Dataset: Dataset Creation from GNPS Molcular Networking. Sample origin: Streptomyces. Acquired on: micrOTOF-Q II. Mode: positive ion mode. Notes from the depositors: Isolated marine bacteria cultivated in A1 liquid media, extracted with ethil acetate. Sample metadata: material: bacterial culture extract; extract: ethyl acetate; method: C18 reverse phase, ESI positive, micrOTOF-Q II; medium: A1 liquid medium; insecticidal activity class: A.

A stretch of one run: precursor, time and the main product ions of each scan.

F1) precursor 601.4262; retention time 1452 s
323.1631 = 100, 301.1753 = 36, 133.0843 = 27, 321.1478 = 26, 111.1144 = 24, 327.1985 = 21, 313.2792 = 20, 315.2818 = 17, 353.2097 = 17, 309.1884 = 16, 322.1550 = 13, 117.0915 = 13, 364.1927 = 12, 362.1678 = 11, 295.6765 = 11, 371.2325 = 11, 265.1678 = 10, 310.1970 = 10, 109.0951 = 10, 324.1616 = 10, 283.1718 = 9, 583.4335 = 9, 339.1563 = 9, 547.3374 = 9, 581.3942 = 9, 441.2587 = 9, 504.3214 = 9, 599.4614 = 9

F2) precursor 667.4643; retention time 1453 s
665.4600 = 100, 667.4543 = 96, 133.0868 = 78, 664.4538 = 57, 307.2550 = 57, 309.1876 = 55, 397.2324 = 49, 111.1145 = 48, 315.2837 = 46, 370.2462 = 40, 353.2160 = 39, 441.2603 = 37, 659.4446 = 37, 551.4916 = 36, 647.4436 = 36, 341.7503 = 35, 568.8622 = 35, 335.1747 = 34, 97.0970 = 33, 658.9532 = 33, 387.2845 = 31, 421.2279 = 31, 113.0605 = 30, 485.2946 = 30, 650.4628 = 29, 569.3431 = 28, 323.1842 = 27, 365.1288 = 26

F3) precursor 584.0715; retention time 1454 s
582.3716 = 100, 133.0882 = 96, 581.3687 = 66, 441.2654 = 66, 309.1963 = 65, 315.2954 = 56, 301.1763 = 56, 567.4211 = 52, 353.2204 = 51, 327.2050 = 49, 529.3217 = 45, 109.1004 = 39, 283.1701 = 34, 320.7578 = 32, 117.0859 = 27, 547.3548 = 24, 569.4058 = 24, 302.1864 = 23, 110.0518 = 22, 421.2282 = 20, 345.2305 = 18, 502.3215 = 18, 395.2374 = 18, 419.2188 = 18, 318.1896 = 17, 343.1277 = 17, 568.3868 = 17, 317.7011 = 16

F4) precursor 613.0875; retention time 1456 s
301.1800 = 100, 302.1814 = 21, 133.0875 = 17, 353.2107 = 17, 265.1670 = 13, 321.1518 = 9, 316.1890 = 9, 309.1998 = 8, 397.2342 = 8, 296.2079 = 7, 327.1959 = 7, 117.0891 = 7, 315.2891 = 6, 495.3895 = 6, 297.2337 = 6, 271.2641 = 6, 342.2048 = 6, 362.1770 = 6, 371.2326 = 5, 303.1759 = 5, 295.6871 = 5, 441.2616 = 5, 608.3809 = 4, 364.7767 = 4, 398.2437 = 4, 372.2473 = 4, 354.2159 = 4, 287.1848 = 3

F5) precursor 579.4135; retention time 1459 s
560.3860 = 100, 301.1798 = 98, 559.3791 = 97, 307.2596 = 91, 576.4061 = 61, 561.3755 = 57, 577.4067 = 51, 133.0894 = 42, 277.2073 = 39, 353.2132 = 38, 97.0967 = 30, 577.2121 = 30, 322.2407 = 28, 447.2603 = 26, 283.1719 = 26, 501.3669 = 25, 397.2443 = 24, 327.1980 = 23, 547.3751 = 22, 309.1854 = 21, 121.0671 = 20, 265.1566 = 20, 287.0604 = 20, 480.7949 = 18, 117.0894 = 18, 308.2663 = 18, 472.7958 = 18, 109.0929 = 17

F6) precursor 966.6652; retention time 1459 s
966.6585 = 100, 323.1606 = 34, 449.2797 = 23, 377.2772 = 23, 950.6449 = 22, 447.2712 = 22, 847.3932 = 21, 133.0827 = 19, 494.2639 = 19, 641.3794 = 19, 906.4898 = 19, 433.2649 = 18, 675.2853 = 18, 402.4057 = 18, 412.0707 = 18, 623.3297 = 18, 770.3008 = 18, 353.2100 = 17, 526.8426 = 17, 724.4934 = 17, 793.4601 = 17, 653.4329 = 17, 397.2441 = 16, 671.2115 = 16, 674.3007 = 16, 463.2497 = 16, 959.2953 = 16, 470.1004 = 16

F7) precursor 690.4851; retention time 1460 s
690.4818 = 100, 688.5188 = 42, 353.2210 = 40, 295.6848 = 36, 265.1666 = 36, 315.2859 = 35, 274.1867 = 34, 354.2065 = 30, 133.0846 = 28, 267.1817 = 27, 671.5036 = 27, 397.2507 = 26, 682.4449 = 26, 573.3781 = 23, 375.1959 = 23, 592.8737 = 22, 681.9854 = 22, 309.1836 = 21, 177.1078 = 20, 546.3627 = 19, 318.2119 = 18, 287.1752 = 17, 529.3658 = 17, 652.3965 = 17, 289.1577 = 16, 509.4101 = 16, 525.3210 = 16, 590.8568 = 15

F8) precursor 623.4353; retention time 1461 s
309.1863 = 100, 133.0851 = 91, 441.2603 = 74, 117.0846 = 71, 97.0965 = 65, 604.4199 = 64, 323.1659 = 60, 614.9249 = 60, 313.2722 = 58, 397.2401 = 53, 353.2120 = 48, 265.1627 = 48, 310.2269 = 47, 620.4291 = 42, 125.1284 = 37, 297.7253 = 36, 327.1956 = 36, 608.3784 = 33, 111.1228 = 33, 398.2416 = 32, 113.0574 = 31, 529.3199 = 30, 341.7531 = 30, 516.3095 = 27, 287.1832 = 27, 605.4031 = 26, 414.2626 = 25, 109.1033 = 25

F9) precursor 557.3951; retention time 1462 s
265.0817 = 100, 111.1144 = 68, 136.0358 = 64, 133.0861 = 60, 353.2167 = 33, 459.2588 = 33, 117.0830 = 26, 397.2318 = 25, 97.0971 = 24, 313.2697 = 24, 450.2709 = 24, 108.0378 = 22, 283.1726 = 21, 441.2664 = 20, 415.2624 = 20, 266.0901 = 19, 309.1869 = 19, 503.3091 = 17, 109.0970 = 16, 371.2210 = 15, 485.2904 = 13, 315.2755 = 12, 327.1901 = 11, 354.2220 = 11, 177.1359 = 10, 458.8045 = 9, 319.7375 = 9, 442.2522 = 9

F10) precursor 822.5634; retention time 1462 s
822.5645 = 100, 814.5267 = 78, 815.0443 = 63, 270.0335 = 53, 545.2818 = 50, 295.6952 = 49, 323.1569 = 43, 723.4438 = 36, 353.2200 = 32, 380.2387 = 31, 427.7814 = 30, 419.2731 = 29, 696.4461 = 29, 529.4641 = 29, 614.7283 = 28, 669.9228 = 28, 807.5275 = 28, 515.8121 = 28, 518.8403 = 27, 282.1720 = 27, 301.1888 = 26, 316.6967 = 26, 450.2610 = 26, 365.7638 = 25, 318.2293 = 25, 342.7594 = 25, 546.3282 = 25, 777.1362 = 25

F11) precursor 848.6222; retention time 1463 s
848.6139 = 100, 832.5955 = 43, 389.2303 = 24, 109.1032 = 17, 831.5621 = 16, 299.2401 = 16, 485.2923 = 14, 466.3451 = 12, 300.2545 = 11, 407.2842 = 10, 409.1627 = 10, 349.2415 = 10, 375.2758 = 9, 292.2527 = 9, 359.3214 = 9, 371.1001 = 9, 437.2238 = 9, 563.1313 = 9, 774.5403 = 9, 834.5816 = 9, 405.2466 = 8, 571.3661 = 8, 842.9743 = 8, 774.6776 = 8, 548.3207 = 8, 824.4896 = 8, 463.6841 = 8, 552.3486 = 8

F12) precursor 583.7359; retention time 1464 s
133.0847 = 100, 309.1902 = 90, 315.2835 = 83, 283.1779 = 74, 117.0867 = 67, 567.4039 = 66, 353.2161 = 64, 265.1647 = 53, 459.2799 = 48, 397.2399 = 47, 267.1718 = 38, 569.4167 = 36, 386.3165 = 30, 377.3096 = 28, 441.2707 = 27, 111.1058 = 27, 301.1877 = 26, 383.2086 = 26, 371.2350 = 24, 415.2610 = 24, 463.2473 = 24, 372.2552 = 23, 414.2883 = 23, 241.2163 = 23, 177.1033 = 23, 282.1964 = 22, 109.1111 = 22, 485.2834 = 22

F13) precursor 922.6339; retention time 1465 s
300.2540 = 100, 351.1543 = 80, 323.1668 = 71, 311.6932 = 65, 583.5046 = 64, 313.1796 = 55, 343.1346 = 53, 906.6035 = 52, 648.4030 = 50, 657.3696 = 50, 342.2879 = 50, 411.1911 = 47, 416.1770 = 47, 390.2014 = 43, 471.3230 = 40, 482.8103 = 40, 332.2139 = 39, 623.2250 = 39, 296.2274 = 38, 889.6072 = 38, 430.1569 = 37, 325.1529 = 36, 389.1482 = 36, 633.3416 = 36, 649.3588 = 36, 311.2605 = 35, 573.3424 = 35, 299.2639 = 35

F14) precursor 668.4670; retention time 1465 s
133.0832 = 100, 353.2134 = 75, 668.4576 = 62, 298.7336 = 45, 320.7500 = 41, 265.1634 = 39, 295.6886 = 35, 309.1879 = 35, 397.2437 = 32, 315.2845 = 31, 283.1726 = 29, 659.9584 = 28, 117.0872 = 25, 364.7713 = 25, 666.4630 = 24, 270.8341 = 24, 665.4546 = 23, 321.2486 = 21, 317.6969 = 20, 342.7657 = 19, 299.2479 = 19, 648.4194 = 18, 300.1919 = 18, 649.4478 = 18, 327.2051 = 18, 569.3514 = 17, 296.1894 = 16, 111.1124 = 16

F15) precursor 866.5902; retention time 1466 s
296.2270 = 100, 133.0922 = 44, 333.1760 = 29, 815.4528 = 25, 858.6051 = 25, 254.1295 = 23, 576.3861 = 19, 294.2201 = 18, 558.8865 = 17, 311.1083 = 17, 507.2819 = 17, 323.1544 = 16, 398.2348 = 16, 301.1957 = 16, 609.3235 = 15, 272.2528 = 15, 415.1146 = 14, 818.7536 = 14, 282.1509 = 14, 413.4077 = 14, 481.1976 = 14, 592.4094 = 14, 615.2485 = 14, 734.2341 = 14, 555.4413 = 13, 691.5365 = 13, 853.2958 = 13, 117.0841 = 13

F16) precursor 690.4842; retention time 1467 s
690.4820 = 100, 681.9603 = 77, 133.0834 = 62, 315.2888 = 55, 320.7527 = 41, 682.4709 = 40, 298.7393 = 35, 688.5176 = 35, 590.8634 = 35, 353.2232 = 34, 295.6923 = 34, 591.3622 = 28, 117.0883 = 27, 296.1964 = 26, 582.3553 = 23, 309.1885 = 22, 317.7084 = 20, 682.9715 = 19, 321.2566 = 18, 364.7794 = 18, 111.1130 = 17, 283.1691 = 17, 265.1641 = 17, 323.2236 = 16, 299.2329 = 16, 342.7545 = 16, 441.2678 = 15, 397.2465 = 14

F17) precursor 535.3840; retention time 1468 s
111.1138 = 100, 515.3608 = 93, 309.1868 = 80, 97.0965 = 64, 279.0922 = 61, 133.0908 = 60, 516.3604 = 56, 533.3943 = 53, 404.2411 = 53, 125.1340 = 52, 277.2180 = 49, 397.2423 = 47, 353.2247 = 41, 503.2970 = 39, 265.1574 = 37, 403.2317 = 34, 278.2166 = 33, 289.2163 = 29, 105.0605 = 27, 415.2574 = 26, 532.4027 = 26, 441.2673 = 25, 371.2411 = 25, 502.3155 = 24, 333.1852 = 23, 117.0932 = 23, 485.2979 = 22, 89.0545 = 21

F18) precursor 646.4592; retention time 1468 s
353.2116 = 100, 295.6938 = 64, 117.0882 = 56, 644.4965 = 50, 646.4593 = 49, 133.0832 = 48, 547.3438 = 44, 627.4565 = 43, 637.9493 = 43, 309.1961 = 37, 254.1366 = 36, 485.2935 = 36, 327.1992 = 34, 442.2687 = 33, 315.2896 = 32, 283.1840 = 31, 591.3565 = 31, 441.2919 = 30, 397.2454 = 29, 546.8329 = 28, 328.2063 = 27, 335.1599 = 27, 365.2693 = 26, 638.4421 = 25, 111.1130 = 25, 638.9619 = 25, 639.4343 = 23, 538.3209 = 23

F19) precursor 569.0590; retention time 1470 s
414.3002 = 100, 133.0832 = 46, 291.2300 = 30, 309.1887 = 28, 415.3030 = 28, 279.0957 = 27, 315.2810 = 26, 339.2634 = 22, 353.2212 = 22, 136.0383 = 20, 397.2466 = 19, 265.1631 = 18, 327.2082 = 15, 547.3251 = 15, 117.0925 = 12, 441.2737 = 12, 113.0542 = 11, 371.2244 = 10, 485.2939 = 10, 121.0630 = 10, 298.7447 = 9, 503.3026 = 9, 108.0463 = 9, 284.1826 = 8, 292.2462 = 8, 459.2962 = 8, 316.2917 = 8, 407.3371 = 8

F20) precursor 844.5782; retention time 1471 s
831.5932 = 100, 844.5726 = 87, 811.5474 = 70, 321.2491 = 60, 115.0757 = 59, 323.1620 = 38, 342.7612 = 34, 397.2268 = 34, 117.0868 = 33, 317.6855 = 32, 552.3779 = 32, 364.1837 = 29, 644.4080 = 29, 133.0807 = 27, 349.2551 = 27, 366.2724 = 27, 669.8797 = 26, 291.2094 = 26, 386.8397 = 25, 691.5358 = 25, 497.8236 = 25, 837.0689 = 24, 274.1789 = 24, 304.6818 = 24, 285.2253 = 22, 343.1484 = 22, 353.2461 = 22, 309.1853 = 21

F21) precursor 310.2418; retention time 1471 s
105.0663 = 100, 111.0898 = 46, 121.0615 = 45, 93.0653 = 41, 293.2251 = 38, 100.0723 = 37, 277.2187 = 36, 269.1275 = 33, 95.0863 = 30, 275.0520 = 28, 91.0449 = 21, 308.1209 = 21, 259.2101 = 20, 107.0928 = 14

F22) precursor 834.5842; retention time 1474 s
834.5773 = 100, 818.5535 = 23, 817.5489 = 16, 819.5422 = 9, 133.0877 = 6, 360.2697 = 5, 95.0791 = 3, 404.3055 = 3, 485.2914 = 3, 818.7670 = 2, 309.1861 = 2, 724.4626 = 2, 315.2731 = 2, 291.2292 = 2, 353.2310 = 2, 271.2221 = 2, 503.2967 = 2, 560.3367 = 2, 403.2978 = 2, 486.3013 = 2, 359.3632 = 2, 342.7588 = 2, 492.3412 = 2, 774.5195 = 2, 547.8477 = 1, 635.4037 = 1, 821.5104 = 1, 318.2069 = 1

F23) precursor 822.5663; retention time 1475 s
822.5694 = 100, 814.5512 = 56, 668.4653 = 47, 133.0835 = 41, 814.0480 = 35, 815.0494 = 31, 320.7488 = 29, 573.3383 = 26, 668.9556 = 23, 270.0267 = 23, 113.0537 = 22, 625.8773 = 21, 343.2656 = 20, 317.7012 = 20, 365.2788 = 20, 386.7816 = 20, 669.4700 = 20, 359.3092 = 19, 111.1178 = 19, 117.0910 = 18, 326.2069 = 18, 342.7690 = 18, 134.0917 = 18, 315.2903 = 17, 274.1652 = 16, 296.1911 = 16, 312.7368 = 16, 271.2571 = 15

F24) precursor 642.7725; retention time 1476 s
133.0848 = 100, 309.1891 = 61, 353.2183 = 58, 265.1628 = 56, 315.2854 = 46, 342.7669 = 40, 295.6924 = 39, 397.2393 = 37, 320.7502 = 36, 298.7367 = 33, 117.0906 = 31, 321.2569 = 26, 343.2711 = 26, 546.8290 = 25, 287.1839 = 25, 441.2611 = 23, 371.2235 = 22, 256.1633 = 22, 635.3803 = 22, 317.7105 = 21, 315.1994 = 21, 423.3568 = 20, 271.2573 = 20, 327.2033 = 17, 290.2232 = 17, 608.3904 = 17, 627.4630 = 16, 573.3450 = 16

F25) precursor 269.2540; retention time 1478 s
109.0983 = 100, 93.0642 = 49, 110.1023 = 48, 124.1208 = 46, 95.0739 = 39, 106.0884 = 39, 107.0812 = 39, 98.9724 = 38, 97.1042 = 37, 135.1227 = 35, 145.0970 = 35, 105.0647 = 25, 123.1221 = 24, 152.0155 = 20, 148.0283 = 19, 195.0690 = 9, 99.0599 = 6

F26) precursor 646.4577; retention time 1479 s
646.4558 = 100, 133.0868 = 94, 315.2861 = 77, 637.9416 = 76, 320.7527 = 67, 309.1908 = 52, 638.4355 = 48, 353.2143 = 46, 397.2396 = 44, 117.0903 = 39, 546.8408 = 36, 265.1647 = 34, 271.2622 = 31, 441.2692 = 30, 638.9465 = 30, 342.7604 = 29, 371.2224 = 28, 298.7382 = 27, 538.3229 = 27, 321.2555 = 25, 327.2102 = 23, 274.1792 = 23, 295.6913 = 22, 339.7167 = 20, 283.1746 = 19, 316.2910 = 18, 364.7846 = 17, 635.3726 = 16

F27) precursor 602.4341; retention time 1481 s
310.2414 = 100, 111.1185 = 45, 353.2169 = 38, 323.1629 = 36, 309.1913 = 33, 133.0874 = 32, 371.2306 = 30, 529.3113 = 29, 397.2412 = 26, 600.4489 = 24, 117.0863 = 23, 441.2693 = 23, 265.1650 = 22, 583.4411 = 22, 415.2660 = 21, 315.2838 = 21, 283.1755 = 20, 125.1282 = 19, 313.2663 = 18, 459.2693 = 18, 307.1680 = 18, 442.2647 = 17, 296.2144 = 16, 593.9079 = 16, 320.7385 = 16, 573.3382 = 16, 502.8376 = 16, 494.3085 = 15

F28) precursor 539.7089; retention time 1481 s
133.0863 = 100, 315.2875 = 53, 353.2137 = 36, 371.2258 = 35, 309.1900 = 32, 523.3805 = 31, 283.1761 = 30, 537.3353 = 30, 117.0829 = 25, 397.2480 = 25, 89.0569 = 21, 327.1947 = 21, 503.2989 = 21, 525.3842 = 19, 459.2867 = 17, 177.1113 = 15, 419.2370 = 14, 333.1881 = 14, 113.0547 = 14, 485.2914 = 14, 377.2047 = 13, 524.3794 = 13, 441.2645 = 13, 267.1805 = 13, 351.1912 = 12, 375.2044 = 11, 415.2545 = 11, 119.0797 = 11

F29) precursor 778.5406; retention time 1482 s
778.5312 = 100, 770.5189 = 26, 770.0134 = 19, 133.0831 = 15, 771.0143 = 14, 342.7669 = 11, 295.6932 = 9, 315.2789 = 9, 265.1611 = 8, 309.1901 = 8, 321.2557 = 7, 364.7845 = 7, 298.7337 = 7, 678.9004 = 6, 320.7444 = 6, 771.5149 = 5, 117.0878 = 5, 317.6933 = 5, 318.2014 = 5, 316.2903 = 5, 679.4236 = 4, 772.5045 = 4, 296.1880 = 4, 679.9280 = 4, 365.7763 = 4, 386.7815 = 4, 283.1753 = 3, 339.7158 = 3

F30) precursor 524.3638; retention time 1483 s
291.2310 = 100, 133.0842 = 83, 121.0619 = 59, 353.2210 = 39, 335.2563 = 32, 105.0684 = 22, 91.0496 = 22, 459.2877 = 21, 309.1851 = 21, 327.2050 = 21, 397.2403 = 20, 441.2897 = 19, 292.2327 = 18, 177.1078 = 18, 283.1746 = 16, 415.2549 = 15, 273.2289 = 15, 265.1641 = 15, 135.0772 = 15, 95.0788 = 14, 315.2890 = 14, 271.1546 = 13, 354.2201 = 12, 104.0548 = 11, 289.2471 = 11, 299.1882 = 11, 485.2897 = 11, 371.2319 = 11

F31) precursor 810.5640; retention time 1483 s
810.5539 = 100, 794.5243 = 18, 793.5167 = 16, 133.0817 = 7, 323.1602 = 6, 353.2350 = 6, 337.1902 = 5, 795.5491 = 5, 797.5384 = 5, 291.2289 = 5, 123.0768 = 5, 761.5321 = 4, 91.0473 = 4, 779.5242 = 4, 335.2601 = 4, 315.2767 = 4, 313.2672 = 4, 334.2477 = 3, 798.5793 = 3, 275.1142 = 3, 796.5446 = 3, 738.9489 = 3, 705.4589 = 3, 764.8229 = 3, 459.4480 = 3, 792.4238 = 3, 502.3479 = 3, 265.1723 = 3

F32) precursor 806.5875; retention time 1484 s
806.5869 = 100, 790.5577 = 26, 793.5369 = 23, 789.5609 = 14, 397.2393 = 7, 309.1723 = 7, 121.0628 = 5, 603.3639 = 5, 504.8300 = 5, 372.0729 = 4, 337.1360 = 4, 96.0879 = 4, 529.3044 = 4, 289.0826 = 4, 435.2501 = 4, 652.8862 = 4, 283.1688 = 4, 291.2416 = 4, 383.2463 = 4, 555.3821 = 4, 719.6931 = 4, 551.4149 = 4, 566.2094 = 4, 271.2807 = 4, 429.2657 = 4, 516.2918 = 4, 651.9084 = 4, 575.4159 = 4

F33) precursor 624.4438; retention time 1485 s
133.0851 = 100, 615.9197 = 44, 315.1950 = 43, 353.2103 = 43, 315.2869 = 39, 310.2321 = 34, 265.1662 = 32, 309.1878 = 31, 320.7563 = 31, 624.4445 = 30, 616.4254 = 28, 117.0874 = 26, 524.8270 = 26, 397.2381 = 24, 283.1707 = 23, 295.6880 = 19, 298.7384 = 17, 342.7667 = 17, 525.3281 = 17, 441.2726 = 17, 271.2628 = 16, 321.2488 = 12, 516.8138 = 12, 327.2014 = 12, 371.2290 = 11, 617.3882 = 11, 301.1877 = 11, 312.2381 = 10

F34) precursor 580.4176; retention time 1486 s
309.1877 = 100, 133.0851 = 91, 353.2147 = 76, 397.2389 = 65, 117.0932 = 42, 265.1651 = 41, 301.1755 = 40, 441.2689 = 36, 567.3988 = 34, 529.3106 = 30, 131.0723 = 28, 295.6953 = 28, 89.0518 = 27, 327.2052 = 26, 472.2775 = 24, 485.3031 = 24, 315.2867 = 24, 547.3428 = 21, 283.1702 = 21, 459.2816 = 20, 97.0979 = 20, 354.2130 = 19, 111.1166 = 19, 287.1751 = 18, 480.7879 = 18, 503.3142 = 18, 282.1861 = 18, 414.2680 = 17

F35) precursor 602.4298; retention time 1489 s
133.0852 = 100, 353.2156 = 74, 315.2875 = 70, 310.2372 = 69, 309.1911 = 66, 397.2405 = 53, 265.1656 = 35, 593.9117 = 35, 117.0886 = 33, 441.2666 = 28, 583.4321 = 24, 327.1979 = 23, 485.2901 = 21, 371.2299 = 20, 503.3128 = 20, 494.2964 = 20, 591.3499 = 19, 320.7542 = 19, 271.2552 = 19, 296.2195 = 18, 283.1674 = 17, 594.4116 = 16, 502.8197 = 16, 529.3145 = 15, 311.2111 = 14, 111.1172 = 14, 295.6894 = 13

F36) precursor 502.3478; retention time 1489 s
291.2310 = 100, 121.0622 = 41, 133.0825 = 39, 309.1836 = 22, 292.2297 = 21, 335.2536 = 15, 91.0481 = 15, 317.2449 = 14, 273.2146 = 12, 107.0851 = 11, 103.0518 = 11, 117.0721 = 11, 283.1714 = 10, 359.1992 = 10, 134.0899 = 10, 279.1619 = 9, 385.2135 = 9, 415.2483 = 9, 441.2859 = 9, 485.2963 = 8, 93.0680 = 8, 271.1574 = 7, 289.2341 = 7, 255.1555 = 7, 315.1684 = 7, 459.2769 = 6, 397.2517 = 6, 119.0777 = 6

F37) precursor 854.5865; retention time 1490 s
838.5598 = 100, 839.5744 = 35, 837.5391 = 21, 133.0805 = 20, 121.0612 = 15, 270.0364 = 14, 291.2351 = 13, 380.2909 = 10, 272.0300 = 9, 309.1983 = 9, 337.1808 = 9, 736.9644 = 8, 113.0920 = 8, 301.1874 = 8, 712.3979 = 7, 689.5295 = 7, 483.2468 = 7, 580.8317 = 7, 821.6224 = 7, 121.1140 = 7, 565.3427 = 7, 107.0851 = 7, 614.0744 = 6, 131.0660 = 6, 840.5484 = 6, 351.1999 = 6, 211.1155 = 6, 235.2805 = 6

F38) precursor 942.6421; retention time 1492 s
926.6213 = 100, 927.5880 = 98, 291.2325 = 94, 292.2324 = 74, 133.0843 = 55, 928.6422 = 49, 480.3244 = 49, 651.3628 = 48, 113.0525 = 40, 652.3659 = 36, 310.2486 = 34, 89.0554 = 33, 293.2373 = 33, 91.0532 = 31, 667.3319 = 29, 603.4367 = 22, 337.1886 = 21, 344.2599 = 21, 441.2584 = 20, 401.2216 = 19, 308.1736 = 19, 378.2004 = 19, 356.2260 = 18, 481.3235 = 18, 432.1945 = 17, 709.1047 = 17, 429.2858 = 17, 939.7736 = 16

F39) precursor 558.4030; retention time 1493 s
133.0833 = 100, 111.1159 = 50, 309.1899 = 45, 397.2461 = 44, 265.1693 = 33, 283.1756 = 32, 450.2784 = 28, 441.2704 = 27, 529.3229 = 27, 315.2843 = 23, 354.2188 = 19, 485.2949 = 17, 327.1996 = 17, 353.2137 = 16, 547.3207 = 16, 371.2249 = 14, 503.2994 = 14, 97.0957 = 13, 311.1984 = 13, 267.1921 = 12, 113.0622 = 11, 398.2454 = 11, 125.1274 = 11, 316.2862 = 11, 355.2438 = 10

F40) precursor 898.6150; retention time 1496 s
315.1942 = 100, 356.2201 = 19, 883.5764 = 14, 882.5903 = 11, 301.1791 = 11, 133.0869 = 10, 593.3793 = 10, 316.1894 = 9, 292.2273 = 9, 357.2193 = 7, 291.2394 = 7, 884.5738 = 7, 593.5221 = 6, 342.2017 = 6, 296.2179 = 5, 310.2357 = 5, 607.4111 = 5, 135.0804 = 4, 337.1718 = 4, 898.6128 = 4, 689.2295 = 4, 317.2266 = 4, 114.0559 = 4, 627.8143 = 4, 326.2426 = 3, 744.7587 = 3, 121.0599 = 3, 380.2809 = 3

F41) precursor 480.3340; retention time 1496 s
291.2296 = 100, 121.0622 = 39, 133.0876 = 32, 103.0507 = 31, 292.2372 = 22, 91.0492 = 17, 93.0629 = 15, 353.2203 = 13, 107.0486 = 13, 273.2149 = 13, 289.2437 = 12, 459.2775 = 12, 131.0687 = 12, 283.1696 = 11, 89.0536 = 10, 119.0830 = 9, 309.1940 = 9, 335.2495 = 8, 122.0599 = 8, 315.1674 = 8, 327.1939 = 7, 105.0736 = 7, 416.2540 = 6, 279.1598 = 6, 371.2307 = 6, 397.2521 = 6, 385.2081 = 6, 336.2577 = 6

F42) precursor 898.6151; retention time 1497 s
315.1964 = 100, 883.5897 = 57, 882.5883 = 23, 356.2135 = 19, 301.1826 = 16, 310.2342 = 16, 147.0751 = 15, 292.2397 = 14, 884.5898 = 14, 593.3824 = 10, 607.3763 = 10, 293.2309 = 8, 281.1768 = 6, 354.2207 = 6, 336.2600 = 6, 268.2611 = 6, 353.7256 = 6, 346.1595 = 6, 854.5839 = 6, 91.0405 = 6, 133.0834 = 5, 316.2055 = 5, 846.9744 = 5, 593.5590 = 5, 291.2575 = 5, 596.2439 = 5, 125.1042 = 5, 330.7140 = 5

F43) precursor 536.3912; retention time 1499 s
133.0847 = 100, 309.1886 = 77, 111.1156 = 62, 397.2411 = 47, 485.2862 = 38, 353.2234 = 37, 371.2422 = 29, 315.2876 = 27, 265.1587 = 26, 459.2654 = 24, 283.1757 = 22, 441.2714 = 22, 503.3028 = 21, 117.0865 = 20, 529.3154 = 20, 307.1770 = 18, 311.2083 = 15, 428.2552 = 15, 97.0960 = 14, 109.0946 = 14, 399.2580 = 13, 428.7522 = 13, 310.1998 = 13, 327.1992 = 12, 134.0908 = 12, 177.1097 = 10, 287.1759 = 10, 95.0910 = 10

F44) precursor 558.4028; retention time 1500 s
133.0842 = 100, 309.1898 = 50, 315.2876 = 39, 353.2150 = 36, 397.2379 = 30, 265.1634 = 23, 283.1676 = 20, 450.2693 = 20, 327.1974 = 19, 441.2680 = 17, 117.0896 = 15, 547.3202 = 15, 415.2488 = 13, 458.7893 = 13, 371.2330 = 13, 459.2887 = 13, 503.3072 = 12, 134.0868 = 11, 529.3146 = 10, 111.1150 = 10, 310.1896 = 10, 131.0644 = 10, 377.3222 = 10, 539.4016 = 10, 177.1126 = 9, 97.0957 = 9

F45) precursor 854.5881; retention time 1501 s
854.5829 = 100, 838.5571 = 77, 839.5551 = 30, 837.5424 = 23, 291.2299 = 17, 133.0849 = 15, 134.0868 = 7, 292.2355 = 6, 121.0623 = 5, 838.7882 = 5, 840.5549 = 5, 335.2608 = 4, 750.4864 = 3, 120.0837 = 3, 336.2706 = 3, 91.0529 = 3, 397.2383 = 3, 851.6266 = 3, 712.4007 = 3, 309.1842 = 3, 118.0738 = 3, 531.3608 = 3, 323.2137 = 2, 247.1924 = 2, 353.2285 = 2, 852.6383 = 2, 423.3013 = 2, 469.3239 = 2

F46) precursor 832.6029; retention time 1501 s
816.5791 = 100, 817.5775 = 45, 815.5822 = 33, 111.1097 = 31, 133.0842 = 27, 123.1122 = 18, 818.5888 = 17, 109.1032 = 13, 125.1260 = 12, 635.3967 = 11, 315.1876 = 10, 542.1552 = 9, 529.3143 = 9, 543.2108 = 8, 309.1797 = 8, 313.2726 = 7, 364.7762 = 7, 426.4315 = 7, 273.6971 = 6, 316.1934 = 6, 454.8112 = 6, 115.0687 = 6, 415.2678 = 6, 637.5455 = 6, 816.8405 = 6, 485.2780 = 5, 353.2291 = 5, 816.2845 = 5

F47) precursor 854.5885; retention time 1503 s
838.5552 = 100, 854.5825 = 83, 839.5606 = 43, 291.2285 = 29, 837.5502 = 17, 292.2324 = 16, 133.0840 = 15, 121.0659 = 8, 840.5521 = 7, 122.0630 = 6, 336.2701 = 5, 317.2351 = 5, 135.0992 = 4, 131.0646 = 4, 134.0856 = 4, 337.1719 = 4, 379.2788 = 4, 107.0558 = 3, 273.2178 = 3, 397.2333 = 3, 851.0739 = 3, 750.5034 = 3, 850.7813 = 3, 335.2513 = 3, 711.4002 = 2, 119.0483 = 2, 485.2921 = 2, 353.2189 = 2

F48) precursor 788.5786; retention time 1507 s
788.5685 = 100, 771.5449 = 12, 772.5501 = 12, 773.5471 = 2, 111.1136 = 2, 133.0851 = 2, 313.2679 = 1, 592.3577 = 1, 309.1873 = 1, 109.0987 = 1, 97.0955 = 1, 591.3647 = 1, 353.2250 = 1, 774.5585 = 1, 441.2645 = 1, 327.1901 = 1, 126.1330 = 1, 485.2878 = 1, 295.6779 = 1, 727.5076 = 1, 398.2337 = 1, 503.2981 = 1, 371.2225 = 1, 354.2097 = 1, 785.9435 = 1, 459.2838 = 1

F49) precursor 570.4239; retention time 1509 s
553.3909 = 100, 570.4177 = 55, 133.0840 = 32, 554.3942 = 28, 359.2735 = 26, 227.2046 = 11, 371.2250 = 10, 109.0998 = 10, 271.2287 = 9, 95.0809 = 8, 555.3959 = 7, 315.2556 = 6, 265.1644 = 5, 309.1916 = 5, 228.2014 = 5, 177.1120 = 4, 509.3730 = 3, 134.0828 = 3, 353.2213 = 3, 117.0872 = 3, 360.2853 = 3, 372.2255 = 3, 111.1130 = 3, 272.2274 = 2, 397.2427 = 2, 551.4232 = 2, 403.2979 = 2

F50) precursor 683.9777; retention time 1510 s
133.0838 = 100, 683.9778 = 84, 674.9605 = 71, 301.2711 = 67, 313.7454 = 62, 675.4569 = 47, 309.1887 = 41, 353.2123 = 40, 335.7518 = 35, 291.7327 = 34, 357.7689 = 33, 265.1633 = 29, 314.2478 = 24, 681.4824 = 24, 295.6923 = 23, 336.2552 = 20, 397.2432 = 20, 257.2428 = 19, 675.9656 = 19, 89.0531 = 18, 590.8682 = 17, 591.3649 = 17, 485.2980 = 16, 441.2635 = 15, 292.2324 = 14, 117.0855 = 13, 327.2001 = 12, 379.7843 = 12

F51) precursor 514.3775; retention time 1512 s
133.0838 = 100, 309.1909 = 32, 353.2175 = 27, 503.3091 = 24, 397.2381 = 21, 327.2019 = 20, 315.2884 = 18, 415.2495 = 13, 111.1150 = 12, 441.2635 = 11, 131.0672 = 11, 265.1611 = 10, 406.2494 = 10, 371.2169 = 9, 283.1832 = 9, 117.0901 = 8, 485.3010 = 8, 134.0885 = 8, 177.1149 = 8, 504.3173 = 7, 89.0572 = 6, 421.3505 = 6, 458.2907 = 5, 495.3851 = 5, 459.2962 = 4, 316.2859 = 4, 442.2691 = 4
